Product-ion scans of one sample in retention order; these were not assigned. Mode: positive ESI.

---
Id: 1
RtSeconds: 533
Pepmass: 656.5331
mz: [144.106, 146.100, 158.965, 169.132, 211.201, 226.953, 236.148, 237.150, 257.233, 264.886, 339.096, 359.253, 365.219, 385.825, 396.382, 401.295, 418.313, 428.339, 429.344, 446.347, 446.449, 447.344, 449.347, 454.712, 455.184, 488.895, 521.527, 558.477, 568.512, 615.097, 619.167, 639.126, 642.491, 653.396, 653.506, 654.519]
rel: [14, 11, 10, 15, 11, 11, 65, 10, 10, 12, 10, 10, 17, 11, 10, 11, 12, 34, 18, 100, 10, 29, 10, 12, 10, 10, 12, 10, 11, 10, 14, 10, 12, 12, 10, 14]

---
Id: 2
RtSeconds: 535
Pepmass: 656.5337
mz: [144.101, 162.111, 179.103, 180.149, 212.206, 216.926, 226.950, 232.092, 236.151, 237.150, 244.162, 264.867, 317.129, 320.870, 372.843, 389.242, 428.332, 429.340, 434.913, 446.348, 447.131, 447.356, 448.370, 466.571, 492.875, 496.433, 497.897, 565.806, 566.919, 588.735, 593.298, 609.321, 620.277, 621.185, 636.447, 651.021]
rel: [10, 11, 15, 10, 11, 10, 21, 10, 37, 14, 10, 12, 9, 9, 11, 10, 34, 16, 12, 100, 10, 53, 11, 11, 10, 10, 11, 9, 12, 12, 12, 11, 12, 9, 12, 10]

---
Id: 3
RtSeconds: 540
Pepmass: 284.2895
mz: [92.944, 103.856, 115.844, 116.104, 117.112, 125.935, 131.084, 133.083, 133.101, 144.141, 145.144, 147.115, 176.208, 191.183, 205.190, 215.203, 217.120, 229.079, 232.920, 240.264, 240.817, 241.151, 247.188, 265.251, 268.291, 280.904, 282.169, 282.279]
rel: [45, 45, 55, 56, 62, 51, 63, 39, 45, 42, 58, 52, 55, 45, 45, 49, 63, 46, 42, 43, 62, 40, 57, 66, 57, 42, 48, 100]

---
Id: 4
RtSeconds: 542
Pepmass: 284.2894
mz: [74.100, 95.086, 100.071, 102.099, 135.051, 153.127, 158.149, 163.149, 165.000, 170.967, 182.169, 183.169, 184.887, 191.188, 200.979, 203.898, 224.926, 229.022, 238.153, 242.033, 242.802, 243.000, 243.140, 243.879, 247.163, 257.811, 261.178, 265.254, 268.303, 273.847, 282.275]
rel: [83, 100, 81, 64, 58, 61, 52, 72, 61, 59, 65, 59, 65, 67, 58, 58, 54, 77, 59, 54, 71, 68, 62, 59, 55, 62, 62, 65, 58, 65, 87]

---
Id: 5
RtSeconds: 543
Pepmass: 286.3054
mz: [106.948, 113.136, 128.111, 140.986, 182.000, 186.180, 197.065, 202.900, 210.093, 217.012, 222.173, 237.917, 253.034, 258.922, 268.304, 284.295, 284.333, 286.310]
rel: [4, 4, 4, 5, 4, 6, 3, 4, 3, 4, 5, 5, 5, 3, 8, 66, 7, 100]

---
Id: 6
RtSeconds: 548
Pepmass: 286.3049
mz: [100.952, 109.097, 116.108, 158.961, 204.157, 214.932, 220.934, 243.248, 253.150, 268.303, 284.293, 284.332]
rel: [21, 15, 25, 18, 22, 20, 18, 18, 19, 17, 100, 17]

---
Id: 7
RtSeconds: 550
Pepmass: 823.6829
mz: [124.992, 176.830, 200.956, 235.128, 259.091, 265.256, 277.137, 288.916, 290.275, 314.861, 382.299, 387.038, 423.343, 424.349, 425.336, 425.363, 467.255, 590.519, 657.221, 680.804, 684.158, 742.460, 751.120, 761.498, 803.542, 820.015, 823.677]
rel: [6, 6, 7, 7, 7, 7, 6, 7, 5, 8, 6, 7, 100, 25, 6, 13, 7, 6, 6, 6, 6, 6, 5, 7, 7, 5, 5]

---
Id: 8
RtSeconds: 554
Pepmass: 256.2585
mz: [108.936, 111.116, 133.993, 139.119, 139.987, 158.116, 164.987, 170.929, 173.154, 178.982, 179.147, 191.143, 196.207, 197.914, 201.921, 208.999, 210.114, 213.218, 221.155, 224.954, 228.049, 231.061, 236.236, 237.134, 238.251, 240.270, 248.152, 248.299, 253.171]
rel: [73, 70, 62, 88, 63, 68, 73, 93, 70, 67, 63, 58, 77, 73, 80, 60, 72, 63, 92, 72, 88, 65, 77, 100, 82, 88, 97, 70, 80]

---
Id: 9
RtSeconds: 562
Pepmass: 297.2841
mz: [200.851, 239.240, 256.263, 257.263, 258.269]
rel: [3, 4, 100, 14, 6]

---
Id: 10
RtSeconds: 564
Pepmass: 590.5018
mz: [135.053, 158.965, 162.938, 208.908, 210.978, 226.960, 235.131, 260.226, 276.190, 277.263, 301.220, 304.181, 306.270, 307.226, 307.258, 310.311, 313.272, 319.874, 320.861, 331.179, 335.135, 388.056, 388.855, 454.216, 462.161, 480.273, 481.276, 514.252, 558.284, 574.383, 574.506, 575.514, 587.411, 587.475, 588.415, 590.508]
rel: [4, 4, 4, 5, 4, 5, 4, 4, 4, 4, 4, 4, 5, 4, 5, 4, 5, 5, 4, 4, 5, 4, 5, 5, 4, 5, 4, 5, 4, 4, 18, 7, 16, 5, 12, 100]

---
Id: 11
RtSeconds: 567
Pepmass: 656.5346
mz: [102.058, 144.100, 158.965, 176.121, 187.943, 200.130, 213.219, 226.946, 228.107, 236.147, 237.168, 267.230, 277.140, 286.303, 294.935, 314.850, 376.311, 389.308, 410.267, 418.293, 428.335, 429.335, 430.906, 446.171, 446.285, 446.350, 447.353, 447.416, 469.326, 549.123, 590.511, 591.523, 602.569, 636.502, 639.941, 654.448]
rel: [18, 34, 17, 18, 13, 17, 16, 34, 19, 54, 13, 19, 18, 14, 17, 13, 16, 14, 17, 17, 24, 25, 13, 15, 15, 100, 29, 18, 15, 15, 42, 30, 16, 14, 17, 23]

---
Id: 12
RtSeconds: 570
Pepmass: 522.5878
mz: [221.129, 226.956, 242.255, 249.911, 261.096, 264.277, 266.277, 270.319, 271.893, 282.272, 284.168, 284.309, 288.306, 319.176, 320.860, 347.971, 359.776, 388.848, 390.148, 417.246, 456.845, 461.831, 479.250, 491.229, 507.951, 508.499, 519.591, 519.831, 520.562, 522.594]
rel: [3, 3, 4, 2, 3, 3, 2, 9, 3, 3, 3, 4, 3, 3, 7, 3, 3, 4, 3, 3, 4, 3, 2, 4, 4, 3, 2, 3, 2, 100]

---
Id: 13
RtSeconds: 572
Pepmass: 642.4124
mz: [166.088, 226.952, 288.923, 324.261, 336.923, 350.200, 357.339, 359.177, 374.898, 374.933, 392.177, 416.378, 437.157, 461.212, 505.851, 507.150, 509.870, 515.427, 531.396, 548.792, 551.771, 567.725, 572.525, 573.497, 574.302, 576.489, 579.312, 602.545, 604.413, 606.872, 619.246, 639.871, 639.940, 639.981, 640.440, 640.624]
rel: [46, 100, 32, 36, 33, 38, 44, 33, 43, 36, 45, 34, 34, 45, 32, 32, 38, 35, 41, 41, 43, 42, 39, 35, 39, 40, 33, 36, 35, 39, 46, 41, 46, 51, 36, 32]

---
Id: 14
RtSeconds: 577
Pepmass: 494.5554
mz: [158.966, 176.118, 182.980, 220.932, 226.948, 232.131, 239.099, 242.243, 242.289, 265.141, 270.310, 288.926, 290.921, 316.788, 333.798, 342.686, 356.920, 357.917, 362.926, 381.205, 382.850, 383.836, 418.866, 425.836, 430.920, 435.285, 453.778, 454.787, 455.127, 465.779, 475.411, 490.797, 491.525, 492.305, 492.547, 494.562]
rel: [4, 5, 4, 4, 7, 5, 4, 4, 6, 5, 4, 14, 5, 4, 3, 4, 4, 4, 9, 4, 4, 4, 5, 4, 4, 3, 4, 4, 3, 5, 3, 4, 4, 5, 22, 100]

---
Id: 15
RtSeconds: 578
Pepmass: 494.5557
mz: [145.895, 158.961, 180.201, 226.948, 288.915, 290.928, 292.077, 312.867, 360.324, 362.924, 390.172, 459.200, 466.303, 475.390, 478.328, 489.818, 490.510, 491.525, 492.543, 494.562]
rel: [6, 7, 6, 11, 4, 5, 5, 7, 6, 6, 5, 5, 6, 7, 6, 6, 5, 5, 13, 100]

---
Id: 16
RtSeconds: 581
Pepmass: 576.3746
mz: [149.097, 198.105, 226.950, 238.906, 239.913, 288.920, 301.210, 308.879, 316.208, 340.726, 369.182, 376.843, 380.794, 420.853, 427.313, 489.270, 505.301, 512.810, 534.843, 565.388, 565.901, 566.384, 571.040, 571.302, 572.501, 573.441, 573.512, 574.411]
rel: [40, 48, 53, 32, 37, 32, 37, 34, 38, 41, 33, 43, 58, 32, 45, 37, 34, 40, 40, 46, 31, 32, 45, 37, 55, 38, 55, 100]

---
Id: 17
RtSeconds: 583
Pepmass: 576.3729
mz: [113.133, 162.083, 221.138, 226.949, 235.134, 237.220, 249.160, 263.146, 292.227, 301.179, 305.898, 320.857, 321.239, 334.235, 346.792, 356.902, 377.314, 380.270, 412.682, 430.916, 436.753, 456.428, 502.445, 502.807, 511.935, 573.406, 573.499, 573.910, 574.392, 574.479]
rel: [56, 39, 45, 94, 39, 42, 42, 38, 44, 40, 34, 40, 35, 41, 34, 34, 39, 44, 43, 36, 41, 40, 38, 41, 45, 56, 41, 100, 73, 49]

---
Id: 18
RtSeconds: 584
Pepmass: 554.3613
mz: [105.070, 216.928, 220.931, 241.246, 259.103, 265.161, 276.149, 280.899, 286.299, 299.315, 322.395, 327.198, 341.365, 352.889, 356.198, 370.792, 417.734, 420.889, 428.753, 473.058, 480.088, 485.809, 506.795, 533.517, 535.531, 542.222, 543.387, 544.295, 544.876, 551.324, 551.605, 551.825, 551.886, 554.367]
rel: [6, 8, 6, 6, 6, 5, 6, 5, 5, 5, 4, 6, 5, 5, 5, 5, 6, 5, 5, 4, 4, 6, 5, 5, 4, 4, 5, 4, 5, 5, 5, 5, 5, 100]

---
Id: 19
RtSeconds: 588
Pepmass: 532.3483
mz: [107.967, 132.964, 158.961, 166.093, 177.116, 210.118, 226.952, 227.269, 237.144, 263.256, 302.867, 310.875, 311.922, 314.236, 330.933, 358.265, 363.783, 418.871, 426.790, 431.917, 465.203, 465.797, 466.420, 467.280, 480.788, 489.802, 496.325, 521.354, 521.850, 529.376, 529.557, 529.800, 529.832, 529.874, 530.383, 532.356]
rel: [4, 4, 4, 4, 3, 5, 13, 3, 3, 3, 3, 3, 3, 5, 4, 3, 3, 4, 3, 4, 6, 3, 3, 3, 3, 3, 4, 3, 4, 5, 4, 4, 4, 4, 4, 100]

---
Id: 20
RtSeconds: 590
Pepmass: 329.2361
mz: [100.073, 109.101, 160.135, 207.136, 231.095, 256.259, 260.133, 261.914, 262.968, 267.264, 268.274, 269.287, 273.876, 279.065, 285.275, 286.280, 287.281, 303.282, 306.898, 310.314, 327.207, 327.236, 327.313]
rel: [34, 28, 38, 36, 30, 33, 33, 27, 37, 35, 32, 32, 27, 31, 30, 100, 27, 36, 28, 33, 39, 28, 30]

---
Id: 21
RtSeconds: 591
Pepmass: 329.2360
mz: [109.101, 112.119, 193.205, 194.935, 197.062, 217.093, 220.790, 253.131, 256.219, 267.266, 268.279, 281.184, 285.277, 286.288, 287.288, 288.233, 288.294, 288.321, 289.099, 292.013, 300.285, 300.723, 303.285, 304.282, 326.350, 327.189, 327.304]
rel: [48, 43, 41, 39, 40, 42, 38, 43, 36, 82, 38, 59, 100, 89, 51, 38, 53, 41, 40, 47, 38, 41, 36, 39, 69, 46, 37]

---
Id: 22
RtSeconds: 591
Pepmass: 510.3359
mz: [241.906, 247.805, 306.902, 308.165, 320.334, 323.187, 377.218, 381.288, 397.231, 467.482, 468.814, 468.982, 474.303, 492.547, 495.475, 507.751, 508.579]
rel: [13, 14, 9, 13, 12, 13, 13, 12, 10, 14, 12, 14, 13, 14, 11, 16, 100]

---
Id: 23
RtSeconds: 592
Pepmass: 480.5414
mz: [242.290, 258.303, 270.326, 329.248, 351.203, 360.249, 437.228, 442.300, 460.396]
rel: [100, 86, 95, 84, 91, 98, 81, 74, 100]

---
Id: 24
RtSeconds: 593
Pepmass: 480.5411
mz: [146.122, 154.944, 226.947, 242.286, 243.291, 256.302, 268.102, 441.357, 459.260, 476.089, 478.535, 480.547]
rel: [6, 6, 6, 6, 5, 5, 5, 5, 5, 5, 4, 100]

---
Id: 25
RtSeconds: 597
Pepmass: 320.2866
mz: [107.090, 135.118, 136.073, 160.113, 184.890, 186.892, 249.918, 252.875, 281.137, 282.043, 289.898, 318.128]
rel: [73, 82, 91, 84, 100, 84, 76, 58, 80, 71, 87, 85]

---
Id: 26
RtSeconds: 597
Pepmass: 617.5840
mz: [162.941, 226.963, 276.197, 279.288, 319.238, 320.292, 321.291, 322.293, 361.319, 370.185, 416.878, 430.926, 466.305, 489.235, 600.566, 609.414]
rel: [7, 10, 7, 9, 9, 100, 49, 8, 8, 7, 7, 8, 7, 7, 7, 8]

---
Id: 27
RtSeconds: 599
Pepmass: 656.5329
mz: [158.966, 226.947, 236.146, 237.152, 252.870, 277.140, 283.029, 295.325, 301.089, 305.140, 310.325, 314.841, 331.255, 336.923, 341.299, 355.070, 363.149, 384.341, 388.857, 394.723, 395.150, 428.340, 438.282, 442.316, 446.348, 447.349, 499.746, 511.359, 524.835, 543.058, 568.422, 592.530, 620.417, 620.917, 653.466, 653.613]
rel: [37, 54, 78, 56, 52, 30, 36, 33, 31, 35, 29, 37, 39, 31, 27, 29, 28, 29, 29, 29, 29, 33, 29, 27, 100, 29, 31, 29, 28, 29, 28, 31, 37, 28, 37, 29]

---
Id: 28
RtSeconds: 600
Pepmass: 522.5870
mz: [105.066, 122.052, 150.087, 182.900, 184.889, 204.034, 209.023, 220.931, 226.879, 226.954, 235.112, 247.012, 252.882, 264.261, 265.265, 270.312, 278.294, 317.909, 320.861, 329.337, 334.319, 352.214, 378.854, 404.042, 454.826, 457.840, 473.357, 478.829, 488.819, 494.672, 506.554, 519.333, 519.558, 520.313, 520.444, 520.580]
rel: [46, 40, 45, 55, 43, 40, 49, 40, 43, 40, 63, 42, 54, 47, 50, 82, 49, 50, 68, 39, 61, 39, 50, 41, 42, 42, 43, 40, 45, 42, 42, 62, 51, 53, 39, 100]

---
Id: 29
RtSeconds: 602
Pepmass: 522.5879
mz: [141.092, 184.887, 205.071, 221.146, 226.951, 233.176, 270.310, 271.316, 316.916, 317.905, 320.861, 340.917, 351.228, 365.150, 388.127, 388.845, 406.816, 409.200, 453.160, 456.830, 481.905, 488.332, 488.415, 489.304, 501.117, 510.346, 519.343, 519.445, 519.823, 520.309, 520.586, 520.695, 522.595]
rel: [1, 2, 1, 1, 1, 1, 1, 1, 1, 1, 3, 1, 1, 1, 1, 3, 1, 1, 2, 2, 1, 2, 1, 1, 1, 1, 1, 1, 1, 2, 3, 1, 100]

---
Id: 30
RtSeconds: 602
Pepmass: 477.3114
mz: [172.069, 187.905, 228.275, 242.287, 438.348, 444.799, 474.302, 474.811, 475.269, 475.322, 475.396, 475.481]
rel: [39, 36, 48, 33, 29, 29, 28, 37, 35, 100, 48, 47]

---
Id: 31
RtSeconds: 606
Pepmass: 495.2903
mz: [89.083, 90.974, 158.964, 177.113, 208.887, 214.902, 226.952, 242.281, 287.831, 289.152, 294.938, 312.263, 346.170, 357.146, 362.186, 362.923, 492.364, 492.544, 493.548]
rel: [15, 23, 16, 20, 18, 15, 100, 12, 16, 18, 17, 17, 21, 15, 15, 29, 15, 17, 22]

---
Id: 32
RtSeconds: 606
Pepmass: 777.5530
mz: [158.963, 184.074, 226.951, 235.125, 244.943, 299.974, 306.236, 307.209, 308.203, 309.119, 310.177, 314.105, 319.219, 358.155, 362.925, 371.161, 412.835, 421.249, 439.135, 441.282, 467.383, 477.176, 495.286, 496.307, 498.918, 503.936, 570.397, 593.520, 643.151, 698.043, 712.647, 759.640, 770.955, 773.649, 775.618, 777.560]
rel: [8, 19, 14, 8, 9, 8, 9, 5, 8, 7, 8, 10, 9, 9, 10, 10, 8, 9, 7, 10, 9, 8, 8, 8, 9, 9, 9, 8, 8, 8, 7, 8, 7, 14, 7, 100]

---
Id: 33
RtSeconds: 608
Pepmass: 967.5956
mz: [141.087, 226.950, 492.536, 493.557, 494.567, 495.299, 495.564, 496.300, 497.307, 513.302, 692.863]
rel: [4, 5, 6, 4, 17, 100, 7, 41, 6, 3, 3]

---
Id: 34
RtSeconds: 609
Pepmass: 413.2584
mz: [109.097, 135.051, 187.006, 219.048, 239.243, 243.006, 276.130, 282.320, 284.807, 301.144, 302.146, 341.262, 368.841, 371.167, 372.267, 390.310, 393.374, 394.122, 394.367, 410.264, 410.292, 410.473, 411.297, 411.475]
rel: [36, 11, 10, 12, 10, 9, 9, 9, 9, 17, 10, 8, 11, 12, 10, 10, 17, 14, 8, 10, 12, 100, 15, 58]

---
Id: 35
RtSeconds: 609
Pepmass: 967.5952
mz: [109.101, 117.069, 192.992, 226.951, 242.919, 251.803, 341.204, 352.896, 359.139, 362.930, 413.264, 424.479, 449.216, 494.036, 494.562, 495.301, 496.301, 496.569, 497.306, 542.256, 581.479, 588.392, 609.350, 631.570, 692.952, 768.792, 800.700, 860.228, 894.282, 894.901, 896.820, 901.242, 919.625, 923.722, 953.085, 963.559]
rel: [10, 8, 7, 7, 8, 7, 7, 11, 7, 9, 7, 8, 8, 8, 33, 100, 30, 7, 11, 8, 9, 7, 7, 8, 7, 8, 7, 7, 9, 8, 7, 8, 8, 9, 8, 7]

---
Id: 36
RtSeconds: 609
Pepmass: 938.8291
mz: [226.949, 294.935, 305.133, 314.850, 327.178, 327.235, 354.661, 390.853, 391.314, 430.927, 449.254, 465.913, 466.532, 467.538, 468.543, 496.299, 498.910, 522.589, 523.602, 548.488, 572.539, 592.266, 604.760, 634.876, 653.465, 668.844, 669.185, 769.537, 794.819, 801.595, 808.819, 845.724, 854.510, 868.561, 892.254, 935.982]
rel: [18, 6, 8, 6, 7, 6, 6, 8, 6, 5, 7, 6, 100, 24, 6, 6, 7, 6, 8, 7, 8, 6, 6, 6, 6, 7, 9, 7, 8, 7, 6, 8, 7, 7, 6, 7]

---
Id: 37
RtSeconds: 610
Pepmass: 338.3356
mz: [97.062, 109.099, 126.100, 128.105, 135.114, 137.129, 142.125, 165.156, 170.148, 191.191, 201.865, 227.008, 250.229, 251.235, 254.251, 254.285, 286.859, 321.320, 322.320, 336.145]
rel: [24, 37, 25, 32, 23, 25, 38, 23, 29, 31, 27, 40, 24, 30, 28, 28, 25, 100, 37, 27]

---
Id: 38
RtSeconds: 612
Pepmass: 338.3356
mz: [100.071, 111.117, 114.093, 121.104, 123.037, 128.107, 129.113, 135.002, 135.114, 139.148, 139.822, 149.128, 156.139, 167.145, 170.154, 171.177, 177.163, 191.175, 198.181, 205.204, 219.209, 223.218, 226.214, 227.214, 247.240, 254.242, 265.255, 268.999, 269.264, 279.271, 296.286, 298.307, 303.301, 304.309, 321.312, 336.188]
rel: [13, 14, 15, 14, 13, 15, 13, 13, 24, 13, 12, 14, 14, 14, 17, 13, 27, 13, 24, 13, 13, 13, 14, 13, 13, 15, 13, 13, 14, 14, 14, 19, 64, 32, 100, 17]

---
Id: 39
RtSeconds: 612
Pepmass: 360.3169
mz: [158.964, 226.952, 233.078, 278.151, 317.187, 340.339, 360.320]
rel: [22, 25, 10, 8, 9, 7, 100]

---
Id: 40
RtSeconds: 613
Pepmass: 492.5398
mz: [158.968, 220.934, 242.298, 249.068, 270.274, 270.329, 279.833, 288.915, 292.741, 325.171, 354.896, 378.827, 453.104, 463.779, 469.118, 473.331, 489.815, 490.797, 492.546]
rel: [66, 58, 57, 68, 54, 63, 55, 82, 68, 58, 60, 54, 65, 65, 57, 58, 49, 66, 100]

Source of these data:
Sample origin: Cyanobacteria
Instrument: maXis
Preparation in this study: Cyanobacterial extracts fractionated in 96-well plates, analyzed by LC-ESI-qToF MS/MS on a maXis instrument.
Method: LC-ESI-qToF MS/MS, maXis
Dataset: Cyanobacteria
Accession: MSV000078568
